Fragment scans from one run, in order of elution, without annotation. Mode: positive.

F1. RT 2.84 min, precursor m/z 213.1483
20-100%: m/z 69.071 71.050 81.070 85.065 86.061 93.070 95.086 97.065 107.086 109.101 121.101 125.096 133.101 135.117 141.000 149.096 149.132 158.027 167.143 177.127 195.138 213.146

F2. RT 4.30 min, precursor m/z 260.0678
20-100%: m/z 260.068
0-5%: m/z 231.874

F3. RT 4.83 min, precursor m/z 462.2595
20-100%: m/z 70.066 192.102 243.170
5-20%: m/z 277.154
0-5%: m/z 71.069 86.097 120.081 146.117 158.117 244.173 280.263

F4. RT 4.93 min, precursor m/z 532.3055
20-100%: m/z 238.086 360.195 361.198 414.206 532.305
5-20%: m/z 67.055 81.070 105.001 177.127 239.089 354.169 415.209 432.217
0-5%: m/z 71.086 73.029 86.097 93.070 123.117 496.283

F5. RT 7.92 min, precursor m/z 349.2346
20-100%: m/z 235.130 347.255 349.231
5-20%: m/z 59.946 249.146 333.203
0-5%: m/z 59.942 86.097 95.086 109.101 123.116 171.119 195.099 209.115 236.133 238.086 331.188

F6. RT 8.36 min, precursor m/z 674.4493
20-100%: m/z 674.449
0-5%: m/z 60.062 81.070 109.101 265.153 266.062 432.289 534.971 672.469 672.934

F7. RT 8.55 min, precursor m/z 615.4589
20-100%: m/z 319.224 335.219 615.459
5-20%: m/z 70.066 229.155 317.208 336.222 337.234 599.464
0-5%: m/z 72.081 73.047 86.097 120.081 180.102 318.213 320.228 321.240 597.448 613.440

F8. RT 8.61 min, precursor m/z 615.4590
20-100%: m/z 319.224 335.219 615.459
5-20%: m/z 73.047 317.208 320.228 336.222 337.234 599.464
0-5%: m/z 70.066 81.070 91.058 149.045 167.055 223.065 299.061 318.212 321.239 333.204 359.029 597.448 613.442

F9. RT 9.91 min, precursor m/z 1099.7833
20-100%: m/z 313.180 553.389
5-20%: m/z 263.198 314.183 554.392
0-5%: m/z 569.382

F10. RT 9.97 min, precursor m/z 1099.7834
20-100%: m/z 313.180 553.389
5-20%: m/z 263.198 314.183 554.392 569.383

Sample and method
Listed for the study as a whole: Alternaria sp. CIGOM4, Penicillium echinulatum CONTIG4, Biatriospora sp. CIGOM2, Penicillium sp. CIGOM10
Mass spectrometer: Q Exactive Plus
Run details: extract: methanol-chloroform 1:1, defatted with hexane; material: fungal solid rice culture extract
Study: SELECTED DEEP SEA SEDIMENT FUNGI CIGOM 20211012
